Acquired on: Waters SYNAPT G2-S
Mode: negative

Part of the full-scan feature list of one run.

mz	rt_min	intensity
247.028	8.57	2.5e5
254.085	8.57	5.3e4
361.202	8.59	6.1e5
657.279	8.59	2.1e5
696.326	8.59	1.9e5
332.117	8.59	6.8e4
291.000	8.59	6.0e4
501.177	8.59	5.2e4
479.193	8.59	4.1e4
509.240	8.60	1.3e6
553.212	8.60	3.5e5
220.097	8.60	2.2e5
333.206	8.60	5.7e4
293.176	8.60	3.9e4
511.255	8.62	8.7e5
353.233	8.62	1.7e5
305.187	8.62	6.2e4
489.214	8.62	5.3e4
395.081	8.62	4.6e4
1041.472	8.62	3.8e4
297.128	8.64	3.4e5
382.170	8.64	5.5e4
217.017	8.66	5.4e5
415.197	8.66	1.0e5
198.113	8.66	4.8e4
250.111	8.66	4.0e4
137.060	8.66	3.8e4
305.160	8.67	1.7e6
331.191	8.67	6.5e5
505.209	8.67	1.1e5
387.202	8.69	3.3e4
349.202	8.71	3.9e5
356.154	8.71	1.5e5
547.230	8.71	3.4e4
477.214	8.72	2.9e5
523.219	8.72	1.6e5
405.189	8.72	8.7e4
317.175	8.72	7.8e4
301.180	8.72	3.7e4
260.989	8.74	1.8e5
